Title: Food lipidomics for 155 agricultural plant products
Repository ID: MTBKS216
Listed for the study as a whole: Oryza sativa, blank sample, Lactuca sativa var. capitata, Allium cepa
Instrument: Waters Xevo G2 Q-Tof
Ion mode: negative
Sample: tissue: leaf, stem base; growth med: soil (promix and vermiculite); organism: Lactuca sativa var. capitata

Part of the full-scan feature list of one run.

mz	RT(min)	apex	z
322.715	2.45	2.6e2	-
696.462	2.45	1.8e2	-
672.466	2.46	2.1e2	-
694.461	2.46	2.6e2	-
734.388	2.46	1.9e2	-
171.835	2.47	1.7e2	-
647.429	2.47	4.9e2	-
158.977	2.48	3.2e2	-
635.399	2.48	5.8e2	-
255.824	2.48	3.5e2	-
662.401	2.48	2.6e2	-
320.719	2.48	2.0e2	-
1148.305	2.48	1.9e2	-
221.843	2.49	4.6e2	-
853.514	2.49	1.5e2	-
693.440	2.49	2.0e2	-
868.530	2.49	1.8e2	-
748.467	2.50	3.6e2	-
144.884	2.50	3.5e2	-
100.939	2.50	3.3e2	-
851.510	2.50	3.3e2	-
257.817	2.50	3.3e2	-
137.007	2.50	1.6e2	-
662.414	2.50	3.2e2	-
606.391	2.50	1.7e2	-
567.351	2.51	4.6e2	-
663.420	2.51	3.8e2	-
320.712	2.51	3.6e2	-
841.488	2.51	2.1e2	-
160.840	2.51	3.5e2	-
142.884	2.51	2.2e2	-
162.842	2.51	2.0e2	-
100.931	2.51	2.0e2	-
760.270	2.51	1.8e2	-
691.452	2.52	2.9e2	-
665.419	2.52	2.9e2	-
768.446	2.52	1.9e2	1
227.203	2.52	1.8e2	-
124.052	2.52	2.0e2	-
180.919	2.52	1.9e2	-
605.386	2.53	2.7e2	-
851.515	2.53	5.6e2	1
664.409	2.53	4.1e2	-
755.446	2.54	3.6e2	-
672.476	2.54	3.1e2	-
868.516	2.54	2.5e2	-
663.437	2.54	1.8e2	-
762.249	2.54	3.3e2	-
647.419	2.54	3.0e2	-
125.036	2.54	1.8e2	-
763.468	2.55	2.0e2	-
257.820	2.55	4.7e2	-
653.415	2.55	3.9e2	-
868.493	2.55	2.9e2	-
103.038	2.55	2.4e2	-
665.430	2.55	1.9e2	-
693.457	2.56	4.0e2	-
638.395	2.56	2.7e2	-
137.009	2.56	2.0e2	-
722.450	2.56	1.9e2	-
142.882	2.56	1.8e2	-
180.839	2.56	6.2e2	-
652.432	2.56	3.6e2	-
255.822	2.56	2.9e2	-
320.715	2.57	2.2e2	-
760.245	2.57	1.8e2	-
746.467	2.57	1.7e2	-
750.461	2.58	5.6e2	-
854.480	2.58	4.4e2	-
669.452	2.58	2.8e2	-
322.717	2.58	2.0e2	-
796.478	2.59	6.9e2	1
195.812	2.59	2.8e2	-
867.518	2.59	2.2e2	-
856.491	2.59	2.0e2	-
775.467	2.59	1.6e2	-
690.426	2.59	1.5e2	-
221.847	2.60	4.2e2	-
871.487	2.60	1.9e2	-
873.529	2.60	3.4e2	-
694.462	2.60	3.4e2	-
805.515	2.60	3.1e2	-
199.808	2.60	2.5e2	-
485.278	2.60	1.7e2	-
162.836	2.60	2.7e2	-
144.884	2.60	2.0e2	-
109.039	2.61	5.1e2	-
903.477	2.61	2.0e2	-
671.466	2.61	4.5e2	-
134.036	2.61	1.5e2	-
197.811	2.62	6.0e2	-
882.441	2.62	3.4e2	-
106.043	2.62	1.5e2	-
180.837	2.62	5.4e2	-
137.011	2.62	2.8e2	-
855.473	2.62	2.5e2	-
853.479	2.62	5.9e2	-
997.585	2.63	2.0e2	-
162.840	2.63	1.9e2	-
868.516	2.63	2.4e2	-
197.808	2.64	6.3e2	-
854.492	2.64	3.0e2	-
160.841	2.64	2.9e2	-
882.456	2.64	2.2e2	-
693.447	2.65	3.8e2	-
872.534	2.65	3.5e2	-
696.468	2.65	2.8e2	-
199.804	2.65	2.4e2	-
851.504	2.66	1.7e2	-
123.058	2.66	1.5e2	-
320.718	2.66	2.0e2	-
280.238	2.67	6.9e2	-
636.396	2.67	2.4e2	-
100.933	2.67	4.8e2	-
697.494	2.67	2.9e2	-
855.492	2.67	1.6e2	-
694.449	2.68	2.8e2	-
144.881	2.68	2.3e2	-
854.507	2.68	2.0e2	-
137.009	2.68	1.6e2	-
805.515	2.68	1.5e2	-
255.825	2.68	3.8e2	-
1014.562	2.69	5.5e2	-
762.249	2.69	3.3e2	-
988.528	2.69	2.9e2	-
408.159	2.69	2.0e2	-
1004.521	2.69	4.3e2	-
158.976	2.69	3.9e2	-
952.577	2.69	3.8e2	-
320.725	2.69	1.9e2	-
761.262	2.69	1.6e2	-
635.389	2.70	4.8e2	-
1005.543	2.70	4.0e2	-
697.473	2.70	2.9e2	-
950.556	2.70	2.1e2	-
635.374	2.71	5.3e2	-
195.813	2.71	4.9e2	-
714.437	2.71	2.2e2	-
1014.577	2.71	6.0e2	1
279.230	2.71	3.9e2	-
1049.540	2.71	2.7e2	-
985.525	2.71	2.3e2	-
637.386	2.71	1.9e2	-
180.842	2.71	6.7e2	-
671.461	2.71	5.8e2	-
769.464	2.71	2.9e2	-
693.459	2.71	2.5e2	-
162.840	2.71	1.9e2	-
257.818	2.72	3.3e2	-
182.833	2.72	1.8e2	-
988.544	2.72	5.6e2	-
1004.546	2.72	2.8e2	-
1030.533	2.72	2.1e2	-
732.458	2.72	1.8e2	-
1030.575	2.72	1.6e2	-
1013.567	2.73	3.6e2	-
769.446	2.73	2.9e2	-
1065.518	2.73	1.9e2	-
130.037	2.73	1.8e2	-
950.532	2.73	1.7e2	-
221.843	2.74	6.5e2	-
995.551	2.74	2.2e2	-
697.473	2.74	4.0e2	-
255.821	2.74	3.9e2	-
757.474	2.74	2.6e2	-
220.843	2.74	1.8e2	-
142.884	2.75	2.9e2	-
144.879	2.76	2.7e2	-
195.807	2.76	5.4e2	-
693.447	2.76	4.7e2	-
199.805	2.76	3.4e2	-
672.474	2.76	2.6e2	-
465.318	2.77	1.9e2	-
855.480	2.78	2.6e2	-
758.478	2.78	2.3e2	-
137.012	2.78	1.8e2	-
799.505	2.79	5.7e2	-
858.469	2.79	3.4e2	-
849.526	2.79	3.0e2	-
645.411	2.80	2.9e2	-
857.529	2.80	2.8e2	-
320.719	2.80	2.4e2	-
261.893	2.80	2.2e2	-
773.460	2.80	1.9e2	-
757.459	2.81	5.9e2	-
195.812	2.81	5.2e2	-
838.499	2.81	2.9e2	-
144.883	2.81	2.2e2	-
995.548	2.82	2.1e2	-
257.820	2.83	2.1e2	-
127.052	2.83	1.8e2	-
100.933	2.83	6.4e2	-
827.499	2.83	2.3e2	-
694.457	2.83	2.2e2	-
162.840	2.83	2.0e2	-
168.989	2.83	1.6e2	-
551.367	2.85	1.7e2	-
839.523	2.85	2.6e2	-
696.469	2.86	2.5e2	-
830.524	2.86	2.4e2	-
